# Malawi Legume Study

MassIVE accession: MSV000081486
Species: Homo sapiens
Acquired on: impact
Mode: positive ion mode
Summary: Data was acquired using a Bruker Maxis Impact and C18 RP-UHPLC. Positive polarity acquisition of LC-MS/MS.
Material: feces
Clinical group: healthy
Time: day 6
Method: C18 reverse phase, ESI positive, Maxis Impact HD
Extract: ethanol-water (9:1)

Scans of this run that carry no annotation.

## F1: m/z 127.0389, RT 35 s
<m_z>81.0366 84.9602 102.9709 109.0307 116.0192 121.0167 123.0816 127.0399</m_z>
<intensity>7 27 12 5 7 5 8 100</intensity>

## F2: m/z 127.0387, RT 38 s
<m_z>84.0404 84.9607 97.0762 102.9509 102.9672 108.0407 120.9775 127.0392</m_z>
<intensity>5 34 4 5 3 7 3 100</intensity>

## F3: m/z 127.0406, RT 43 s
<m_z>82.0627 84.0449 84.9602 99.0482 102.9700 127.0397</m_z>
<intensity>5 4 38 4 5 100</intensity>

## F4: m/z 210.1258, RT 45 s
<m_z>104.9964 123.0790 123.9500 132.0354 132.0989 133.1017 146.0637 154.0684 164.9476 168.0758 176.9721 188.0132 191.1836 193.1163 210.1286</m_z>
<intensity>70 61 37 54 39 52 35 100 39 61 43 65 43 63 46</intensity>

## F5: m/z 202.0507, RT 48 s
<m_z>89.9398 95.0875 106.9924 119.9741 122.0936 124.0873 138.0065 140.1055 153.9600 157.0769 173.0140 185.0790 202.0478</m_z>
<intensity>3 4 3 3 100 2 4 20 4 3 3 4 21</intensity>

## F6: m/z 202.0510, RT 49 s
<m_z>117.9329 119.9728 122.0506 122.0949 123.0987 137.9631 137.9796 140.1046 141.0480 141.1050 158.0254 177.9874 185.0325 202.0507</m_z>
<intensity>3 16 4 100 5 3 4 14 4 8 4 4 4 42</intensity>

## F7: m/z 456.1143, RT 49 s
<m_z>135.9381 153.9490 170.9763 172.9759 186.9488 188.9864 189.9712 204.9582 231.9884 250.9320 268.9398 272.0396 274.1503 275.0952 278.0504 284.9137 286.9500 351.0213 374.0404 433.0956 434.1176 456.1148</m_z>
<intensity>28 33 49 17 14 50 19 19 23 16 38 13 12 13 14 13 21 38 15 100 14 24</intensity>

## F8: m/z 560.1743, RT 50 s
<m_z>83.0860 119.9751 122.0938 123.0979 140.1066 202.0511 203.0542 204.0477 220.0622 238.0708 268.9425 301.1580 346.0709 347.0804 381.0549 381.1129 382.1133 383.1103 387.1088 388.1052 400.0892 512.0834</m_z>
<intensity>5 4 27 5 6 100 15 4 35 4 3 4 6 3 3 48 11 6 5 3 3 3</intensity>

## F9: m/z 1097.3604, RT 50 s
<m_z>122.0960 197.0961 202.0507 203.0521 204.0499 220.0615 301.1521 381.1127 382.1164 383.1091 560.1719 561.1749 562.1735 563.1652 739.2403 740.2418 741.2225</m_z>
<intensity>5 6 100 4 4 21 4 81 14 12 69 13 12 3 18 5 4</intensity>

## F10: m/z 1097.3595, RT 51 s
<m_z>122.0961 197.0965 202.0509 203.0513 204.0455 220.0596 221.0628 301.1580 381.0639 381.1133 382.1136 383.1107 384.1090 560.0798 560.1738 561.1776 562.1783 647.6942 739.2332 740.2349 741.2473 742.2403</m_z>
<intensity>4 8 100 7 4 15 3 4 3 85 14 7 2 3 76 19 17 3 23 5 4 3</intensity>

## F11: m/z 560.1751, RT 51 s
<m_z>83.0858 119.9741 122.0950 123.0985 202.0512 203.0539 204.0434 220.0613 221.0674 301.1560 346.0748 351.0150 381.1135 382.1100 387.1069 398.0658 399.1194 400.0989 415.9935 498.0906 512.0644 514.0896</m_z>
<intensity>7 4 27 4 100 6 4 32 7 8 5 3 36 9 3 2 2 3 3 2 2 2</intensity>

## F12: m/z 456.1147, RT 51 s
<m_z>83.0914 135.9413 153.9500 170.9737 171.9591 186.9427 188.9839 189.9693 206.9963 250.9355 268.9437 272.0411 275.1083 284.9178 286.9467 351.0234 353.0174 366.9823 433.1003 434.1240 435.0995 456.1183</m_z>
<intensity>12 13 20 20 11 30 68 32 11 11 46 12 15 25 24 40 12 18 100 12 28 16</intensity>

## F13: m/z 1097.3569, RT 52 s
<m_z>122.0953 197.0947 202.0510 203.0540 204.0454 220.0626 221.0664 301.1556 333.9321 376.1526 381.0414 381.1129 382.1162 383.1082 560.0438 560.1744 561.1768 562.1680 580.1713 739.2412 740.2421 741.2440</m_z>
<intensity>8 3 90 10 3 21 3 4 3 3 3 100 23 7 3 85 22 17 3 19 6 10</intensity>

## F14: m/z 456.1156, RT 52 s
<m_z>83.0854 153.9473 170.9795 171.9566 173.9566 181.0927 186.9493 188.9854 189.9699 204.9657 206.9711 206.9957 250.0026 268.9435 290.0584 311.0406 351.0188 352.0207 356.8426 390.9820 433.0950 434.1028</m_z>
<intensity>17 17 32 13 19 12 12 100 14 15 16 11 14 26 15 10 14 11 11 10 65 15</intensity>

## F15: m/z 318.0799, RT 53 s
<m_z>85.1096 149.0635 154.0287 170.0311 171.9647 172.0421 186.9722 188.0327 217.0373 218.0210 236.0230 254.0341 255.0554 272.0472 290.0581 291.0619 293.0277 294.0299 295.0639 296.0694 311.0355 312.0339</m_z>
<intensity>9 10 12 8 8 17 8 11 12 9 8 29 8 79 48 9 26 8 100 8 18 9</intensity>

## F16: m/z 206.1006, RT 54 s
<m_z>115.0571 117.0605 118.0642 125.9857 130.0596 132.0797 133.0919 142.0628 143.0759 144.0826 146.0613 147.0644 159.0923 160.0750 170.0598 171.0683 188.0351 188.0713 189.0742</m_z>
<intensity>4 5 16 2 2 9 2 5 4 8 35 2 16 4 7 2 3 100 23</intensity>

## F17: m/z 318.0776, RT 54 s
<m_z>149.0586 153.0249 153.9497 159.0765 172.0348 172.0956 189.9702 236.0240 239.9053 254.0389 256.0261 272.0459 274.0482 290.0572 291.0417 293.0253 295.0612 296.0628 311.0351 312.0298 313.0692 314.0661</m_z>
<intensity>16 8 10 8 10 8 12 10 8 22 12 100 21 35 16 19 72 15 47 8 24 25</intensity>

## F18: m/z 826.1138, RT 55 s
<m_z>144.0702 146.0390 167.0207 188.0690 189.0713 205.0470 205.0978 206.0979 245.9360 290.9229 393.9638 475.9812 494.9396 583.5253 593.4342 615.5750 621.9410 622.0269 623.0244 644.0068 645.0133 670.5801</m_z>
<intensity>7 6 5 22 9 13 41 8 15 7 9 7 6 6 6 6 7 100 20 14 11 6</intensity>

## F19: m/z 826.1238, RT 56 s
<m_z>160.0630 188.0709 189.0649 204.0849 205.0981 239.0909 245.9368 267.9398 285.9646 308.9367 388.9599 392.9700 475.9761 569.0954 621.9811 622.0322 623.0352 644.0184 651.9840 665.6830 705.1440 746.9512</m_z>
<intensity>4 19 4 4 28 4 5 4 4 7 4 4 4 4 14 100 13 5 4 4 5 4</intensity>

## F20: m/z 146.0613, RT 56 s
<m_z>86.0960 99.0461 115.0267 118.0628 118.0882 122.0204 123.0331 124.0710 130.0858 131.0260 146.0618</m_z>
<intensity>6 8 6 14 6 10 6 7 8 8 100</intensity>

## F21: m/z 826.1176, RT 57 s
<m_z>132.0775 146.0443 188.0714 189.0724 205.0582 205.0942 289.9453 290.9349 416.9507 475.9940 477.5756 501.0242 536.4808 540.0038 622.0311 623.0247 624.0358 644.0120 645.1385 647.0845 711.3635 733.6932</m_z>
<intensity>5 5 20 6 4 37 5 5 5 5 4 4 5 8 100 13 10 5 4 5 4 5</intensity>

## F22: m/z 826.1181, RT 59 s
<m_z>122.0321 142.0637 146.0684 187.9570 188.0712 203.1369 205.0948 206.1016 269.9321 393.9460 440.1048 510.5517 536.4457 540.0012 558.0134 589.0808 621.9289 622.0262 623.0377 644.0081 684.9875 720.9939</m_z>
<intensity>4 4 4 5 21 5 37 11 4 6 4 4 4 7 8 4 4 100 29 11 4 5</intensity>

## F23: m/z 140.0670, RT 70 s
<m_z>83.0204 84.9601 95.0484 106.0244 115.9693 116.9630 123.0419 126.9628 129.0153 129.9932 131.9698 135.0458 136.9322 140.0661</m_z>
<intensity>7 7 5 8 5 15 6 9 6 6 6 7 6 100</intensity>

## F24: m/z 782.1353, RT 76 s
<m_z>144.0829 145.0879 161.1066 162.1045 332.9597 356.9112 362.8533 367.2395 466.3984 469.3328 488.1521 498.9851 553.2675 569.3831 607.4072 622.0372 622.7989 623.0543 634.9536 658.6060 662.8387 780.3752</m_z>
<intensity>100 11 85 8 11 16 9 8 10 9 7 7 7 12 9 48 10 11 7 7 7 7</intensity>

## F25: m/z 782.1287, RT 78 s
<m_z>144.0812 145.0857 157.0512 161.1084 162.1143 210.0836 403.9659 415.9805 456.4718 474.9357 476.9573 499.8022 550.7686 557.9437 600.9750 603.9436 617.9526 622.0281 623.0364 639.1117 683.0244 685.0864</m_z>
<intensity>100 12 6 73 7 4 7 4 5 5 4 4 5 4 5 8 7 17 5 5 4 9</intensity>

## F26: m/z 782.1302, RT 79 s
<m_z>117.0774 123.8776 144.0822 145.0788 161.0848 161.1063 162.1084 176.0253 298.9758 444.8241 482.9972 526.6650 601.8771 604.1981 622.0320 623.0237 638.5593 642.8521 685.3589 705.9796 721.8756 722.0925</m_z>
<intensity>8 6 100 9 6 71 11 6 5 6 5 6 8 7 30 6 5 7 5 5 6 8</intensity>

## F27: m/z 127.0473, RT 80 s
<m_z>80.0180 84.9615 102.9711 112.9890 122.0232</m_z>
<intensity>33 100 24 26 32</intensity>

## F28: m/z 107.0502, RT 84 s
<m_z>95.0513 105.0420 107.0496</m_z>
<intensity>8 8 100</intensity>

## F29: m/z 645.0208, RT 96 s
<m_z>139.0177 179.0066 185.1240 263.8999 305.0883 353.7122 355.0629 417.4717 421.9703 440.9872 492.4883 502.6762 503.4433 518.4165 530.9197 532.4586 539.9999 544.5684 563.0640 567.7933 600.9371 622.0544</m_z>
<intensity>70 58 47 72 72 91 74 60 58 56 67 67 53 58 53 47 56 70 53 49 51 100</intensity>

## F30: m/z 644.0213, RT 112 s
<m_z>125.1595 299.9868 331.9476 341.9677 344.9849 377.9136 397.4868 413.1890 417.4970 430.8778 431.0790 454.9713 472.8914 491.9226 517.9863 524.9064 535.9861 543.5593 553.3967 621.6642 622.0229 640.9984</m_z>
<intensity>28 34 49 31 33 24 35 25 47 24 27 33 60 31 26 27 24 40 30 24 100 49</intensity>

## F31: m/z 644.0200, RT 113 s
<m_z>85.0300 128.1104 227.0777 244.9324 261.0118 289.9344 291.8828 326.0009 332.0585 366.0931 395.0694 403.4762 416.1237 417.0762 472.8391 480.9555 490.0178 518.9338 519.5953 535.5209 637.8173 641.0175</m_z>
<intensity>57 36 42 34 45 33 40 33 39 42 34 33 43 36 37 36 37 36 45 39 43 100</intensity>

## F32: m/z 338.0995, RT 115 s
<m_z>98.0581 121.0643 130.0648 157.0730 176.0762 179.1602 182.0711 191.0173 200.8532 227.0878 228.9041 228.9584 232.0425 234.1249 252.1289 262.1846 265.0320 280.0959 285.0710 287.0390 316.0490 326.9365</m_z>
<intensity>54 71 100 80 71 60 54 60 46 46 54 60 77 51 51 71 69 86 63 86 49 57</intensity>

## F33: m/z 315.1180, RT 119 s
<m_z>85.0302 136.9213 144.9828 149.0603 150.0633 171.0296 179.1418 181.1089 185.0910 187.9026 201.0070 209.0365 239.1139 246.0367 252.1227 263.0666 270.1086 270.9631 273.8924 279.6927 283.9196 301.0008</m_z>
<intensity>8 6 7 100 15 6 11 10 7 7 8 6 7 10 8 8 7 10 6 8 7 7</intensity>

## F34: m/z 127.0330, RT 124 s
<m_z>84.9612 85.9588 99.0808 120.9796</m_z>
<intensity>100 10 12 12</intensity>

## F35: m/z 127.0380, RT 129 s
<m_z>84.9614 90.0153 97.0293 108.0433 110.9216 127.0404</m_z>
<intensity>37 10 8 7 7 100</intensity>

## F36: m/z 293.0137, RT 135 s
<m_z>122.1061 123.1186 129.0669 133.1043 158.0859 166.1238 177.0786 187.1449 195.0467 198.0609 217.0984 217.9448 219.0432 224.1370 225.0403 251.0976 268.9477 273.7761 275.1120 276.0706 289.0052 293.0103</m_z>
<intensity>8 6 7 6 8 7 6 7 7 6 7 7 6 10 6 10 8 8 6 6 8 100</intensity>

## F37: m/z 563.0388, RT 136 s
<m_z>82.9069 97.0643 142.0675 184.9977 256.9998 271.0370 274.0385 293.0154 294.0240 300.8893 352.9194 355.9837 364.9925 412.0866 444.1819 453.0810 465.9615 471.8492 487.5535 522.0184 532.6718 561.2625</m_z>
<intensity>11 10 9 10 8 12 12 100 16 10 9 10 13 9 10 10 9 13 15 11 10 12</intensity>

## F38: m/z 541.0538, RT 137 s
<m_z>156.0105 157.0170 177.1472 211.0644 217.1115 218.0106 218.1939 231.0679 241.0434 257.0680 270.9929 271.0309 290.0143 354.6527 357.1290 401.0086 420.4714 444.9757 484.9591 490.1275 494.9983 507.8296</m_z>
<intensity>37 14 10 9 14 12 10 9 14 11 9 100 12 9 11 9 11 13 9 11 9 10</intensity>

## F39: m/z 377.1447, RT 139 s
<m_z>84.0830 132.0831 157.9725 172.0871 173.0905 175.1295 177.1057 185.0926 194.1215 198.0658 199.0636 224.1195 227.0344 232.0887 235.9728 243.0853 243.1226 254.2139 254.9750 258.1444 312.0713 377.1497</m_z>
<intensity>7 8 8 10 8 9 9 7 7 18 13 7 11 8 8 44 7 7 7 7 8 100</intensity>

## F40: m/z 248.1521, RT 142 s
<m_z>84.0829 112.1091 113.0709 119.0479 120.0586 129.1391 147.0496 154.0761 155.1163 173.0315 197.0965 197.1324 211.1099 212.1788 225.0920 226.0994 229.2037 233.1177 239.0718 239.1048 240.1400 248.1520</m_z>
<intensity>9 9 8 6 7 5 9 5 55 4 4 10 9 7 100 10 41 4 5 4 12 46</intensity>

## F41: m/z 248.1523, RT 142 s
<m_z>91.0564 101.0702 112.1135 113.0718 118.0872 119.0507 120.0573 129.1395 155.1184 156.1237 168.0863 181.0619 182.0762 197.0999 211.0775 225.0909 226.0943 227.0944 227.1471 229.2036 230.2056 248.1535</m_z>
<intensity>11 4 14 4 5 14 10 7 36 11 4 5 7 4 4 100 14 4 9 29 6 73</intensity>

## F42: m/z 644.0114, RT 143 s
<m_z>78.0952 108.0578 142.9407 248.9161 267.0498 272.8597 303.0572 309.2831 386.9241 387.1699 412.0478 413.0485 416.9423 452.5017 484.5052 487.7925 490.8891 495.2456 500.8665 515.9875 551.8752 644.0109</m_z>
<intensity>8 7 7 7 6 6 6 8 7 6 6 7 7 6 6 11 6 6 6 10 7 100</intensity>

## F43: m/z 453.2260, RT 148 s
<m_z>86.0998 103.0517 126.0196 154.9379 177.0188 180.0001 203.1310 213.1104 253.1482 256.0396 273.1257 274.1149 283.1731 287.1457 328.1148 328.2123 329.2143 343.8565 350.0116 411.1391 411.4409 453.2273</m_z>
<intensity>8 9 16 9 10 9 14 9 9 11 8 8 9 9 9 16 9 8 10 8 9 100</intensity>

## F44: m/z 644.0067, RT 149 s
<m_z>83.0227 149.0518 213.1198 217.1225 277.9036 284.8334 305.0294 305.0909 330.9446 335.1433 379.9865 381.2389 382.7565 443.6979 452.0855 474.0796 489.5949 491.9798 542.1522 580.8946 601.3063 644.0085</m_z>
<intensity>6 5 11 5 8 6 5 7 5 6 6 6 7 7 6 6 7 6 6 7 6 100</intensity>

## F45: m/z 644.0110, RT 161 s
<m_z>145.0611 186.0486 186.1337 214.1284 266.9804 351.0136 375.0769 381.2191 382.9096 388.7874 389.7668 401.0402 420.3526 420.9778 452.5162 509.2954 516.1535 516.2157 576.5858 587.1738 602.0208 644.0093</m_z>
<intensity>7 6 7 9 7 7 7 8 8 7 8 7 7 9 11 7 10 7 8 7 7 100</intensity>

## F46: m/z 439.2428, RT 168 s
<m_z>110.0758 115.0842 119.0514 147.0430 148.0454 152.0640 189.1009 201.0546 203.1180 204.0999 205.1061 218.1133 221.1330 258.9960 274.1927 275.0652 275.1777 292.2014 293.2012 396.2280 414.1796 439.2395</m_z>
<intensity>5 5 17 100 10 7 5 12 13 48 10 7 7 6 8 6 14 66 7 15 8 55</intensity>

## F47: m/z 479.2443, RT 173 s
<m_z>86.0309 126.0203 147.1168 175.1107 179.1551 180.0999 187.0907 187.1399 193.1199 269.1835 277.2068 337.2056 354.1149 354.1947 375.0882 399.2879 410.2589 416.0207 418.2305 426.7859 477.2852 479.2451</m_z>
<intensity>10 16 10 10 10 10 11 10 10 11 11 10 12 9 11 9 11 10 10 9 11 100</intensity>

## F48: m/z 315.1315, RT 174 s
<m_z>105.0391 115.0726 125.0816 149.0599 150.0597 150.9964 154.0567 156.9825 166.0687 174.0931 180.0615 180.1030 182.0554 190.0217 205.0415 272.1500 284.0604 290.0771 297.1440 299.1635 313.1667 315.1328</m_z>
<intensity>10 10 5 100 6 5 6 5 6 7 6 10 11 8 8 6 7 7 6 6 6 18</intensity>

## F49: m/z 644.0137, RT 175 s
<m_z>125.0983 159.0667 167.0684 212.8571 229.1239 258.9876 279.1413 306.9349 315.1086 330.0198 385.9793 454.8651 470.9829 477.6819 480.9576 488.7984 501.0263 545.0554 552.0811 629.2784 641.6279 644.0121</m_z>
<intensity>10 9 8 11 8 8 8 10 12 8 9 8 8 14 9 10 10 9 9 11 10 100</intensity>

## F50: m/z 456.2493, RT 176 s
<m_z>116.0719 140.0665 164.0684 173.1265 203.1543 219.0370 249.1954 260.0081 260.0961 295.9869 314.0892 331.1707 332.0974 333.1049 362.1130 391.9863 393.9653 396.9247 410.2121 415.9908 432.1357 456.2485</m_z>
<intensity>11 17 22 10 17 10 10 12 10 10 15 16 100 24 11 11 11 12 16 10 11 80</intensity>

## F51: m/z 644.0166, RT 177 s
<m_z>149.0604 183.1151 187.1166 255.1267 301.1505 437.8797 445.0785 451.0775 512.9694 522.8085 523.9887 535.8998 539.9645 566.2963 569.8849 579.8495 594.0991 629.3688 637.9586 641.0068 642.2161 644.0123</m_z>
<intensity>7 6 10 8 6 6 7 11 6 8 7 6 6 7 7 6 6 9 6 13 7 100</intensity>

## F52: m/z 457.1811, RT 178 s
<m_z>162.9162 163.0583 164.0669 177.1288 180.1042 188.0711 201.0842 270.1397 271.0796 297.0601 298.0735 299.1606 303.1763 314.9990 321.0544 324.9185 328.2026 332.0975 333.1096 414.7705 431.0440 452.0074</m_z>
<intensity>8 7 25 7 8 8 7 8 13 8 8 8 17 9 8 8 10 100 17 8 8 9</intensity>

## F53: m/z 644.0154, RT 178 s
<m_z>115.9996 185.0560 213.1227 237.1204 333.1680 371.4528 386.4287 386.8295 419.2082 477.9847 484.0542 484.4780 492.4489 516.8864 524.7925 527.4131 538.9571 552.3588 568.3007 602.0297 641.5150 644.0102</m_z>
<intensity>7 7 9 8 9 8 13 10 14 12 8 9 7 10 12 8 8 14 8 9 8 100</intensity>

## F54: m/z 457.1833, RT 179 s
<m_z>123.8794 140.0767 148.9782 150.0875 164.0674 228.0752 243.0808 263.7520 271.0820 279.8237 314.0923 315.0975 322.0908 332.0988 333.1002 334.1004 415.8221 437.1996 452.8463 455.1715 455.2476 457.1851</m_z>
<intensity>5 6 5 6 10 7 5 7 6 7 10 8 6 100 23 6 6 7 5 5 6 12</intensity>

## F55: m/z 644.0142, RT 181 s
<m_z>85.0273 116.0743 150.0672 181.0163 204.1107 229.0760 287.0717 336.2149 346.0600 361.7509 413.2221 467.9455 482.3363 488.4422 503.1584 505.9485 553.6492 569.0439 569.6176 641.0031 642.3544 644.0086</m_z>
<intensity>7 7 6 8 7 8 7 8 9 7 8 7 9 7 7 8 7 7 7 13 8 100</intensity>

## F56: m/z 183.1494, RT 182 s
<m_z>84.0159 85.0649 97.9688 113.9650 115.9777 121.0642 137.0568 141.9576 147.0257 152.0889 153.0999 155.8208 156.1021 156.1378 157.1437 159.9682 160.0717 161.1044 172.9666 173.0120 176.9388 183.1472</m_z>
<intensity>4 3 8 4 3 3 3 3 4 5 3 3 5 100 5 16 4 10 4 4 3 53</intensity>

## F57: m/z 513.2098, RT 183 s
<m_z>86.0983 133.0973 164.0673 165.0695 166.0835 227.9001 257.1167 269.1911 288.8466 297.1150 315.9419 327.1118 360.2456 368.8801 370.1138 387.8612 388.1232 389.1230 462.2177 475.1967 488.4696 497.2259</m_z>
<intensity>11 10 18 13 8 11 12 12 8 8 8 13 9 8 8 9 100 22 8 9 14 9</intensity>

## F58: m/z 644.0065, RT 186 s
<m_z>217.0935 241.1409 304.0407 310.1686 338.0699 340.1085 362.1497 371.9641 419.0576 419.9536 437.0706 448.9997 459.1436 466.4749 502.5855 506.4426 534.2717 591.3739 614.1523 622.0380 641.0026 644.0106</m_z>
<intensity>8 7 9 6 9 7 8 10 8 6 7 9 8 12 7 12 9 7 8 9 11 100</intensity>

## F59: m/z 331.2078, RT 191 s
<m_z>93.0550 113.1367 129.1059 145.0488 149.0609 177.0611 186.2400 215.0999 229.0703 252.0816 253.0663 254.1969 256.9800 280.9507 288.1623 292.1865 296.2128 312.0984 313.2125 317.1868 329.1922 331.2082</m_z>
<intensity>1 2 1 2 17 1 1 2 1 1 2 1 2 2 1 2 1 1 2 2 9 100</intensity>

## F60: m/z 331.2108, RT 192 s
<m_z>105.0346 130.0459 144.0904 149.0593 152.9751 158.0905 185.0770 205.1107 221.0702 227.1212 235.9620 251.9089 256.1164 260.1490 265.1509 274.0637 281.0269 301.1314 311.1214 329.1510 329.1850 331.2099</m_z>
<intensity>3 3 3 13 4 4 6 3 4 3 3 3 3 3 3 4 3 5 3 3 13 100</intensity>

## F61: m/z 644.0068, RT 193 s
<m_z>185.0444 203.0491 241.1901 264.9550 310.1515 313.0345 317.0438 337.0518 362.3687 496.1062 520.4741 528.5917 532.0046 574.0902 579.6675 590.6273 601.1411 611.3499 637.7213 641.0012 642.0468 644.0035</m_z>
<intensity>8 7 7 7 8 7 9 9 15 7 7 7 7 9 9 10 7 9 8 8 8 100</intensity>

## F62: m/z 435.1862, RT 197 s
<m_z>110.0704 120.0829 144.0976 173.1178 180.1012 208.0824 209.0740 229.9561 299.8375 303.0327 304.9070 306.2747 352.0851 370.4219 389.1278 389.7164 401.9229 408.0156 415.1579 423.4690 433.2393 435.1890</m_z>
<intensity>10 13 7 9 18 7 10 9 9 7 8 11 7 8 9 7 10 8 7 8 13 100</intensity>

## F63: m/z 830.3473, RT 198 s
<m_z>163.0568 180.1028 181.1023 301.1540 303.0809 303.1683 304.1705 312.9040 375.1916 403.0952 404.0886 528.1862 530.0513 636.8182 675.3950 684.9802 687.9370 695.9093 696.3104 713.0735 769.0347 828.3281</m_z>
<intensity>7 100 9 28 7 35 19 11 9 10 9 20 8 8 8 9 8 8 7 9 10 10</intensity>
